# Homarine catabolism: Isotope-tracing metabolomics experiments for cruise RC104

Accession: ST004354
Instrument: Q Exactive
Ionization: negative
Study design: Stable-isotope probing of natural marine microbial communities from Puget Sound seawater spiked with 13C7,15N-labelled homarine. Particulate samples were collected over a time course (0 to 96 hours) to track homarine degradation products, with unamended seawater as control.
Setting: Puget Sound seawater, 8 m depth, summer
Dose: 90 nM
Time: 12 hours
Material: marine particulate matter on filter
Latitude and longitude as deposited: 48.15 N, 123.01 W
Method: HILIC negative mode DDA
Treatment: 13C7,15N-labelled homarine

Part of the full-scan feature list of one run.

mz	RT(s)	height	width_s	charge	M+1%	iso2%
63.9913	274	1.4e4	23	-	-	-
297.1529	274	1.3e4	12	-	-	-
188.0921	275	1.5e4	29	-	-	-
99.0187	278	5.5e4	45	-	-	-
312.0111	278	2.0e4	24	-	-	-
236.1244	278	1.5e4	63	-	-	-
141.0003	279	7.8e4	9	-	-	-
155.0010	279	5.1e4	22	-	-	-
163.0616	279	4.4e4	8	-	-	-
138.0662	279	3.7e4	7	-	-	-
177.0774	279	2.2e4	8	-	-	-
134.8650	279	2.0e4	21	-	-	-
185.0115	279	1.6e4	10	-	-	-
357.0614	279	1.4e4	38	-	-	-
92.0241	281	1.1e5	8	-	-	-
145.0510	281	9.6e4	7	-	-	-
136.0505	281	5.7e4	13	-	-	-
133.0509	281	4.6e4	10	-	-	-
147.0666	281	4.3e4	12	-	-	-
66.0085	281	3.1e4	10	-	-	-
171.0668	281	3.0e4	12	-	-	-
157.0511	281	3.0e4	13	-	-	-
159.0667	281	3.0e4	10	-	-	-
108.0555	281	2.8e4	21	-	-	-
96.0554	281	2.7e4	15	-	-	-
149.0459	281	2.2e4	7	-	-	-
121.0395	281	2.1e4	25	-	-	-
161.0824	281	1.4e4	56	-	-	-
212.0255	282	1.8e4	74	-	-	-
189.0774	282	1.6e4	8	-	-	-
334.8960	282	1.5e4	31	-	-	-
61.1148	283	8.6e4	22	-	-	-
211.2806	283	4.6e4	15	-	-	-
212.8728	283	4.5e4	22	-	-	-
103.0388	283	2.0e4	37	-	-	-
168.0592	283	1.6e4	22	-	-	-
212.0263	283	1.5e4	17	-	-	-
120.0555	286	6.9e4	15	-	-	-
105.0446	286	6.5e4	15	-	-	-
130.0399	286	5.1e4	6	-	-	-
118.0399	286	4.4e4	12	-	-	-
148.0506	286	4.4e4	15	-	-	-
150.0663	286	4.3e4	51	-	-	-
212.1308	286	3.9e4	14	-	-	-
110.0348	286	3.8e4	6	-	-	-
124.0505	286	3.5e4	7	-	-	-
207.0869	286	3.3e4	27	-	-	-
122.0348	286	2.9e4	13	-	-	-
61.9980	286	2.5e4	15	-	-	-
212.0189	286	2.3e4	8	-	-	-
146.0713	286	2.2e4	19	-	-	-
61.0255	286	1.4e4	15	-	-	-
87.0075	287	7.4e4	31	-	-	-
213.0113	287	5.2e4	49	-	-	-
162.0663	287	2.6e4	16	-	-	-
108.0191	287	2.1e4	15	-	-	-
164.0344	287	1.8e4	17	-	-	-
165.0772	287	1.7e4	11	-	-	-
176.8165	287	1.5e4	11	-	-	-
248.9730	287	1.5e4	73	-	-	-
141.0003	289	7.6e4	20	-	-	-
61.0139	290	1.6e4	14	-	-	-
273.9168	291	1.8e4	59	-	-	-
266.0894	291	1.6e4	35	-	-	-
115.0388	294	7.2e4	43	-	-	-
139.0059	294	5.6e4	19	-	-	-
194.9391	294	2.0e4	30	-	-	-
61.0041	295	1.6e4	61	-	-	-
61.0008	297	1.0e5	9	-	-	-
152.0377	297	4.8e4	24	-	-	-
61.0167	297	4.0e4	16	-	-	-
61.0361	297	3.0e4	19	-	-	-
213.5129	297	1.4e4	36	-	-	-
178.9332	297	1.4e4	36	-	-	-
329.0850	298	1.8e4	39	-	-	-
61.0166	301	3.3e4	4	-	-	-
141.0003	304	7.2e4	15	-	-	-
96.9761	304	7.1e4	256	-	-	-
137.0435	304	1.7e4	21	-	-	-
108.9952	304	1.3e4	11	-	-	-
135.0494	305	4.4e4	19	-	-	-
117.0545	305	1.4e4	9	-	-	-
135.0431	306	4.5e4	28	-	-	-
156.9955	306	1.7e4	36	-	-	-
151.0060	307	1.5e4	23	-	-	-
136.0465	309	2.3e4	19	-	-	-
212.1239	309	1.9e4	16	-	-	-
217.1187	309	1.5e4	21	-	-	-
197.0422	310	2.9e4	21	-	-	-
93.0000	311	8.6e4	23	-	-	-
61.0018	311	1.6e4	40	-	-	-
61.0203	311	1.6e4	8	-	-	-
294.1792	311	1.3e4	43	-	-	-
207.0658	317	6.7e4	52	-	-	-
61.0167	317	2.8e4	16	-	-	-
212.1324	318	3.4e4	16	-	-	-
186.0777	318	1.8e4	16	-	-	-
265.1572	319	1.4e4	23	-	-	-
250.0364	321	1.8e4	137	-	-	-
334.8959	321	1.3e4	31	-	-	-
141.0003	323	7.4e4	9	-	-	-
166.9565	323	4.6e4	23	-	-	-
224.8027	323	2.3e4	27	-	-	-
207.9444	326	2.8e4	47	-	-	-
211.8821	326	1.6e4	17	-	-	-
206.8367	326	1.5e4	18	-	-	-
141.0002	329	6.0e4	5	-	-	-
167.9517	329	2.0e4	35	-	-	-
251.0316	329	1.9e4	14	-	-	-
292.9229	329	1.4e4	11	-	-	-
226.8007	329	1.3e4	12	-	-	-
129.0181	333	3.9e4	34	-	-	-
273.0762	333	2.9e4	27	-	-	-
162.0663	333	2.5e4	16	-	-	-
212.0255	333	1.8e4	44	-	-	-
61.0364	333	1.7e4	14	-	-	-
332.8949	333	1.3e4	16	-	-	-
248.8932	334	7.1e4	24	-	-	-
249.8928	334	2.8e4	24	-	-	-
162.9389	334	2.7e4	7	-	-	-
122.0347	334	2.7e4	12	-	-	-
215.8370	334	2.4e4	42	-	-	-
247.8921	334	1.5e4	11	-	-	-
148.9691	334	1.4e4	24	-	-	-
73.0282	336	9.0e4	38	-	-	-
231.9430	336	7.2e4	23	-	-	-
245.8945	336	6.9e4	37	-	-	-
211.9462	336	5.6e4	26	-	-	-
121.0507	336	4.4e4	15	-	-	-
316.9209	336	4.3e4	20	-	-	-
225.9261	336	3.2e4	16	-	-	-
212.1327	336	3.1e4	9	-	-	-
186.0777	336	2.7e4	15	-	-	-
121.0395	336	1.6e4	15	-	-	-
117.0909	336	1.6e4	74	-	-	-
188.9039	336	1.4e4	19	-	-	-
214.8792	336	1.3e4	26	-	-	-
82.0397	337	1.1e5	13	-	-	-
92.0241	337	1.0e5	9	-	-	-
130.0399	337	8.4e4	9	-	-	-
133.0508	337	8.1e4	7	-	-	-
136.0505	337	7.8e4	17	-	-	-
120.0555	337	7.6e4	10	-	-	-
105.0445	337	7.1e4	11	-	-	-
148.0506	337	6.3e4	11	-	-	-
123.0552	337	6.2e4	20	-	-	-
134.0348	337	6.0e4	11	-	-	-
131.0351	337	6.0e4	19	-	-	-
111.0551	337	5.8e4	13	-	-	-
118.0398	337	5.5e4	10	-	-	-
99.0187	337	5.3e4	13	-	-	-
65.0132	337	5.1e4	20	-	-	-
124.0504	337	5.0e4	11	-	-	-
163.0616	337	4.9e4	11	-	-	-
211.2805	337	4.6e4	34	-	-	-
147.0666	337	4.5e4	11	-	-	-
157.0510	337	4.5e4	17	-	-	-
250.8915	337	4.4e4	19	-	-	-
107.0238	337	4.3e4	10	-	-	-
150.0662	337	4.1e4	12	-	-	-
159.0666	337	3.9e4	15	-	-	-
95.0238	337	3.8e4	15	-	-	-
171.0667	337	3.6e4	23	-	-	-
138.0662	337	3.5e4	22	-	-	-
93.0081	337	3.3e4	14	-	-	-
114.0184	337	3.3e4	22	-	-	-
175.0617	337	3.1e4	18	-	-	-
144.0556	337	2.9e4	11	-	-	-
61.0163	337	2.8e4	21	-	-	-
177.0773	337	2.7e4	18	-	-	-
134.0712	337	2.6e4	8	-	-	-
146.0713	337	2.4e4	19	-	-	-
186.9577	337	2.3e4	23	-	-	-
316.7388	337	2.3e4	45	-	-	-
165.0772	337	2.1e4	11	-	-	-
251.8898	337	1.6e4	11	-	-	-
189.0775	337	1.6e4	14	-	-	-
135.0665	337	1.4e4	9	-	-	-
124.9828	339	5.6e4	18	-	-	-
339.9269	339	2.6e4	12	-	-	-
401.8984	339	2.2e4	22	-	-	-
195.9053	339	2.2e4	38	-	-	-
110.0347	340	5.6e4	15	-	-	-
62.9840	340	5.5e4	27	-	-	-
65.9972	340	4.0e4	12	-	-	-
108.0554	340	2.8e4	12	-	-	-
61.9793	340	1.3e4	9	-	-	-
210.9494	342	4.9e4	28	-	-	-
61.0167	342	2.6e4	8	-	-	-
96.9836	342	2.1e4	108	-	-	-
145.0509	345	4.7e4	4	-	-	-
103.9189	345	4.2e4	39	-	-	-
90.9322	345	1.5e4	17	-	-	-
252.9299	347	2.3e4	26	-	-	-
188.0921	347	1.3e4	7	-	-	-
212.0171	348	4.5e4	34	-	-	-
61.0361	348	4.1e4	38	-	-	-
121.0283	348	2.8e4	35	-	-	-
171.1017	348	1.4e4	12	-	-	-
152.0377	349	2.3e4	30	-	-	-
